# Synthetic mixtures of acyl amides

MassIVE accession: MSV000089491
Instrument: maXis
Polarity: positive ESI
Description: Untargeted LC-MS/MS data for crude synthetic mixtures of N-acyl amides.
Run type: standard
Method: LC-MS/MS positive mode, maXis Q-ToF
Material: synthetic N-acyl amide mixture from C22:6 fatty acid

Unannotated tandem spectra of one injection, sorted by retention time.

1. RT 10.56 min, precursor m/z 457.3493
large (10-100%)	457.3508
small (0-10%)	121.0638 123.0420 137.0580 179.0667 181.0843 197.0772 207.0983 209.0779 223.0922 237.1107 255.1223 267.1237 325.1603

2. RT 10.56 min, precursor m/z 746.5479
large (10-100%)	746.5480
small (0-10%)	123.0429 181.0864 193.0833 195.0996 197.0818 223.0944 255.1163 267.1223 281.1335 293.1344 369.1928 743.6343 744.6508

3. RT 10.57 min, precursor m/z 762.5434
large (10-100%)	123.0426 195.1000 434.3044 435.3061 762.5438
small (0-10%)	181.0845 197.0767 209.0821 329.1595 335.1522 436.3158 759.5891 759.6611 760.5911

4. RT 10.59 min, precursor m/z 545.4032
large (10-100%)	545.4039
small (0-10%)	103.0113 123.0418 144.0792 181.0870 195.0968 209.0829 265.1038 267.1216 311.1505 321.1670 341.1541 543.4074 543.4799

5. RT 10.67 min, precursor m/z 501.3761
large (10-100%)	501.3765
small (0-10%)	121.0632 123.0421 137.0571 181.0858 193.0836 195.0993 197.0769 209.0779 221.1199 237.1083 255.1248 295.1517 499.2647

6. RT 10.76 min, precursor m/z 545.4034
large (10-100%)	545.4032
small (0-10%)	123.0430 137.0582 180.1139 181.0860 193.0829 195.1006 267.1169 294.1388 325.1699 349.1837 543.3123 543.3907 543.4706

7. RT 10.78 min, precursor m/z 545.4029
large (10-100%)	545.4030
small (0-10%)	123.0432 137.0566 179.0695 181.0824 193.0836 197.0800 279.1187 295.1572 309.1311 317.1680 543.3174 543.3903 543.4727

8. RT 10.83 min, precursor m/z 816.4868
large (10-100%)	416.2940 417.2971 744.5319 745.5361
small (0-10%)	418.3000 434.3047 435.3088 452.2702 746.5446 780.5099 781.5114 782.5093

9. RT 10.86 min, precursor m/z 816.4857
large (10-100%)	416.2928 417.2959 744.5333 745.5353 780.5103
small (0-10%)	338.2461 418.2996 434.3033 452.2721 453.2707 454.2656 746.5352 781.5125 782.5104

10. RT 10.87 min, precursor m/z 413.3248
large (10-100%)	413.3245
small (0-10%)	123.0411 137.0564 179.0695 181.0845 191.0705 197.0735 207.0995 209.0783 223.0945 237.1135 239.0924 411.2076 411.2817

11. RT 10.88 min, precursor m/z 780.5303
large (10-100%)	780.5303
small (0-10%)	416.2914

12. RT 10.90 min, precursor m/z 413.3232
large (10-100%)	413.3235
small (0-10%)	121.0631 123.0424 181.0809 183.0670 209.0783 223.0957 237.1077 251.0863 283.1149 411.1956

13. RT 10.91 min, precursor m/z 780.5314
large (10-100%)	780.5305
small (0-10%)	123.0418 381.1886 416.2948 418.3094 744.5359 745.5272 778.5060

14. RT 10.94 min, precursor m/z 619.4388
large (10-100%)	619.4370
small (0-10%)	124.0499 137.0574 193.0850 211.0948 249.1123 307.1490 313.1685 540.0143 616.4544 616.5350 617.3322 617.4282 617.5428

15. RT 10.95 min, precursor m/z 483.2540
large (10-100%)	123.0422 179.0685 181.0840 193.0850 195.0983 209.0766 223.0954 237.1076 249.1109 253.1089 351.1822 481.2415 481.2808 481.4206

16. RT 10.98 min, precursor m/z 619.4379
large (10-100%)	619.4383
small (0-10%)	123.0421 165.0499 195.0948 209.0789 255.1205 267.1176 329.1609 351.1445 616.5342 617.2996 617.3708 617.4177 617.4862

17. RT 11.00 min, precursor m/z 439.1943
large (10-100%)	123.0423 137.0581 177.0893 179.0689 181.0847 193.0822 195.1010 197.0785 209.0767 235.1329 237.1116 309.1460 349.1632 437.2267

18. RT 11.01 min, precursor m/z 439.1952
large (10-100%)	121.0617 123.0420 181.0818 193.0855 195.0968 197.0790 209.0784 237.1123 251.0889 251.1258 267.1211 279.1179 437.2332 439.1977

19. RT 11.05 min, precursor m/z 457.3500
large (10-100%)	457.3498
small (0-10%)	121.0624 123.0411 137.0538 139.0729 177.0891 179.0741 183.0634 193.0829 195.1012 197.0793 237.1100 239.0890 267.1227

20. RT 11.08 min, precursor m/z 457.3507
large (10-100%)	123.0420 457.3496
small (0-10%)	121.0652 137.0562 181.0839 183.0626 197.0795 209.0771 223.0965 237.1122 255.1196 267.1203 325.1622 455.3350

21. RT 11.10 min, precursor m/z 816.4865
large (10-100%)	416.2938 417.2969 744.5334 745.5364
small (0-10%)	338.2455 418.3022 434.3047 435.3083 452.2705 454.2687 746.5423 780.5090 781.5121 782.5109

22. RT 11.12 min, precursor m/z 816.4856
large (10-100%)	416.2930 417.2959 452.2708 744.5309 745.5358 780.5064
small (0-10%)	338.2466 418.3018 434.3028 453.2735 454.2669 746.5391 781.5120 782.5094

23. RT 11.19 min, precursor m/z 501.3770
large (10-100%)	501.3751
small (0-10%)	123.0423 137.0583 181.0848 197.0801 209.0795 221.1151 237.1091 251.1280 295.1582 309.1651 369.1946 499.2515 499.3576

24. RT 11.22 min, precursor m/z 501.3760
large (10-100%)	501.3760
small (0-10%)	123.0422 165.0503 179.0655 179.1043 181.0810 195.0977 197.0789 209.0804 235.1328 237.1101 251.1256 255.1196 499.3560

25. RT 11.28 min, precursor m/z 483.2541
large (10-100%)	123.0420 179.0669 181.0831 193.0854 195.1011 209.0764 223.0932 235.1294 237.1094 255.1229 277.1411 295.1540 351.1742 481.2811

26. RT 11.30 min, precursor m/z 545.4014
large (10-100%)	545.4017
small (0-10%)	123.0407 137.0572 182.0908 193.0845 195.1048 197.0801 209.0763 237.1093 265.1028 265.1429 543.3220 543.3981 543.4775

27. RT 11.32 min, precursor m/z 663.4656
large (10-100%)	663.4651
small (0-10%)	123.0410 137.0580 181.0835 197.0797 209.0772 251.0961 265.1489 267.1256 309.1371 323.1486 661.3285 661.4477 661.5573

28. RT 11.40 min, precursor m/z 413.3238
large (10-100%)	413.3256
small (0-10%)	121.0632 123.0413 136.0449 179.1040 181.0840 207.1002 209.0797 217.1074 223.0944 237.1107 283.1223 411.2436 411.7423

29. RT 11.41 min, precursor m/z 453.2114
large (10-100%)	123.0417 137.0593 177.0892 179.0705 179.1073 181.0814 195.0986 209.0787 223.0973 237.1126 253.1447 267.1224 283.1205 451.2333

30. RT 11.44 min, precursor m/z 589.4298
large (10-100%)	589.4282
small (0-10%)	123.0412 137.0575 179.0694 181.0840 195.0976 197.0830 252.1332 255.1186 269.1361 313.1602 586.5213 587.4053 587.5123
